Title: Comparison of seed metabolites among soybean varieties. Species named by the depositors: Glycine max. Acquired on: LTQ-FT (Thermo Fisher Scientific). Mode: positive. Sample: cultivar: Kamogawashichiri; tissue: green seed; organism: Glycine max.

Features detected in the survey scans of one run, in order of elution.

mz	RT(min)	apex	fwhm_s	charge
1086.640	33.03	1.2e3	12	-
810.942	33.07	1.6e3	40	-
810.898	33.07	1.1e3	26	-
1031.543	33.11	4.2e3	10	-
738.507	33.11	1.7e3	40	-
609.255	33.15	3.4e3	48	-
709.481	33.15	2.4e3	47	-
715.506	33.15	1.2e3	46	-
679.796	33.15	9.9e2	10	-
974.667	33.20	1.9e3	21	2
714.588	33.20	1.7e3	35	-
1119.635	33.20	1.5e3	38	-
810.829	33.20	1.1e3	36	-
1123.679	33.24	3.9e3	43	1
1118.812	33.24	2.0e3	44	-
1139.654	33.29	4.7e3	38	1
714.518	33.29	3.8e3	43	-
1118.689	33.29	2.8e3	36	-
1132.740	33.29	2.3e3	26	-
810.460	33.29	1.2e3	50	2
981.940	33.33	2.0e3	29	-
1102.835	33.33	8.9e2	21	-
907.506	33.37	5.4e3	16	1
1025.533	33.37	5.2e3	13	-
1098.059	33.37	4.2e3	8	-
378.039	33.37	3.2e3	26	-
762.452	33.37	3.0e3	11	-
1057.578	33.37	2.7e3	45	-
1172.589	33.37	2.7e3	11	-
743.437	33.37	2.5e3	11	-
825.177	33.37	2.2e3	23	-
235.186	33.37	1.2e3	26	-
1139.709	33.37	8.9e2	26	-
1155.470	33.42	3.7e3	11	1
1155.653	33.42	3.7e3	16	1
824.575	33.42	3.4e3	24	-
1155.616	33.42	3.3e3	11	1
745.502	33.42	3.3e3	41	-
1155.379	33.42	2.2e3	16	-
1155.426	33.42	2.1e3	18	1
824.776	33.46	3.8e3	24	-
1030.718	33.46	3.0e3	24	-
378.016	33.46	2.6e3	37	-
235.173	33.46	2.1e3	38	-
784.335	33.46	2.0e3	10	3
1119.775	33.46	1.9e3	21	-
610.260	33.46	1.5e3	31	-
980.159	33.46	1.5e3	10	-
810.325	33.46	1.1e3	36	-
773.949	33.50	4.6e3	18	-
785.754	33.50	4.1e3	32	-
1133.742	33.50	2.5e3	34	-
249.205	33.50	2.1e3	18	-
773.288	33.50	1.5e3	19	-
810.348	33.50	1.1e3	26	-
795.453	33.55	6.8e3	10	-
966.184	33.55	6.0e3	18	2
784.796	33.55	3.3e3	21	-
1069.406	33.55	3.2e3	18	-
784.511	33.55	3.1e3	24	-
1030.469	33.55	2.9e3	21	2
784.534	33.55	2.7e3	21	-
784.728	33.55	2.6e3	21	-
715.575	33.55	2.2e3	44	-
981.124	33.55	1.5e3	16	-
715.591	33.55	1.3e3	29	-
966.617	33.55	1.1e3	16	-
1069.483	33.59	5.2e3	13	1
1087.571	33.59	4.7e3	11	-
609.294	33.59	3.0e3	48	-
980.723	33.59	2.6e3	21	-
824.375	33.59	2.2e3	16	-
778.539	33.59	2.2e3	16	-
784.691	33.59	1.9e3	13	-
304.634	33.59	1.5e3	32	-
784.869	33.59	1.5e3	18	-
773.573	33.59	1.4e3	21	-
784.311	33.59	1.4e3	24	2
761.473	33.59	1.2e3	37	-
715.538	33.59	1.2e3	21	-
236.178	33.59	1.1e3	21	-
810.390	33.59	7.8e2	21	-
992.865	33.63	4.3e3	32	-
376.019	33.63	2.4e3	99	-
659.364	33.68	5.3e3	14	-
267.236	33.73	2.9e3	14	-
519.788	33.73	2.4e3	19	-
519.772	33.73	2.4e3	14	-
893.547	33.73	2.1e3	14	-
1200.164	33.73	2.1e3	16	-
1039.246	33.73	2.0e3	16	2
1039.184	33.73	1.9e3	14	-
520.280	33.73	1.6e3	14	-
249.206	33.77	6.0e3	19	-
519.766	33.77	3.6e3	21	2
1039.315	33.77	3.4e3	16	3
1040.950	33.77	2.3e3	16	2
1039.878	33.77	2.1e3	21	-
1039.944	33.82	6.3e3	22	2
1039.906	33.82	6.3e3	22	2
1040.106	33.82	5.4e3	16	3
1039.375	33.82	5.0e3	22	-
1040.137	33.82	3.5e3	16	2
893.467	33.82	3.4e3	14	-
377.041	33.82	3.3e3	51	-
1047.058	33.82	3.2e3	19	2
567.405	33.82	3.2e3	16	-
863.515	33.82	3.1e3	16	-
893.439	33.82	2.5e3	22	-
1039.844	33.82	2.1e3	14	2
1040.741	33.82	1.6e3	14	3
1039.339	33.86	4.1e3	27	3
1040.677	33.86	3.5e3	22	-
519.731	33.86	3.3e3	16	2
1048.563	33.86	3.1e3	19	-
519.778	33.86	2.8e3	21	-
519.723	33.86	2.4e3	19	-
519.748	33.86	1.9e3	19	2
1039.774	33.86	1.7e3	16	2
1101.578	33.86	1.5e3	24	-
1200.568	33.91	4.3e3	8	-
1056.575	33.91	3.8e3	55	-
1188.967	33.91	3.1e3	13	-
1189.368	33.91	3.1e3	13	-
1200.367	33.91	3.0e3	11	-
1240.326	33.95	4.1e3	15	-
784.929	33.95	3.0e3	13	-
992.462	33.95	2.8e3	34	-
1240.824	33.95	2.6e3	15	-
981.508	33.95	2.2e3	15	-
784.732	33.99	6.2e3	52	-
980.410	33.99	4.7e3	36	2
1087.571	33.99	4.5e3	10	-
992.662	33.99	3.2e3	38	-
981.061	33.99	2.9e3	37	-
981.480	33.99	2.7e3	14	-
784.891	34.03	3.1e3	52	2
784.867	34.03	3.0e3	43	-
980.126	34.03	2.7e3	40	-
773.393	34.03	2.6e3	42	-
785.068	34.03	2.0e3	44	3
609.242	34.03	1.8e3	43	-
773.449	34.03	1.6e3	24	-
784.797	34.07	5.8e3	44	-
784.933	34.07	5.7e3	21	-
1307.587	34.07	4.6e3	40	-
1132.742	34.07	2.8e3	35	-
1101.615	34.07	2.5e3	102	-
773.191	34.07	2.4e3	14	3
392.471	34.07	2.3e3	21	-
773.288	34.07	2.2e3	39	-
235.177	34.07	2.2e3	19	-
980.785	34.07	2.1e3	33	-
785.090	34.07	1.7e3	33	2
810.892	34.07	1.5e3	17	-
784.912	34.11	6.1e3	47	-
784.736	34.11	5.1e3	21	-
1069.560	34.11	4.9e3	19	1
824.976	34.11	4.2e3	44	-
714.504	34.11	3.7e3	39	1
269.813	34.11	3.5e3	28	-
980.161	34.11	3.4e3	46	3
773.174	34.11	3.2e3	40	-
784.615	34.11	3.0e3	26	2
392.271	34.11	2.9e3	16	-
778.539	34.11	2.6e3	21	-
980.254	34.11	2.2e3	40	2
784.631	34.11	1.8e3	12	-
784.645	34.11	1.8e3	12	-
810.462	34.11	1.7e3	26	-
304.635	34.11	1.6e3	24	-
1119.558	34.11	1.2e3	19	-
784.775	34.15	7.0e3	47	-
784.976	34.15	6.4e3	45	-
980.725	34.15	5.2e3	42	2
980.626	34.15	4.9e3	29	-
1124.684	34.15	3.7e3	17	-
785.379	34.15	3.0e3	47	-
539.614	34.15	2.9e3	21	-
981.660	34.15	2.8e3	48	-
1288.246	34.15	2.8e3	9	-
715.522	34.15	2.6e3	47	-
469.354	34.15	2.5e3	28	-
392.371	34.15	2.4e3	44	-
980.224	34.15	2.3e3	46	-
392.460	34.15	2.2e3	7	-
966.403	34.15	2.2e3	83	-
966.752	34.15	2.0e3	35	-
1102.754	34.15	1.8e3	48	-
392.477	34.15	1.7e3	34	-
1009.503	34.19	6.7e3	14	-
774.151	34.19	5.4e3	14	-
785.177	34.19	4.8e3	42	-
980.375	34.19	4.1e3	42	1
825.174	34.19	3.2e3	11	-
609.307	34.19	3.0e3	46	-
1307.920	34.19	2.9e3	36	-
784.490	34.19	2.9e3	50	-
539.629	34.19	2.8e3	16	-
784.310	34.19	2.7e3	36	-
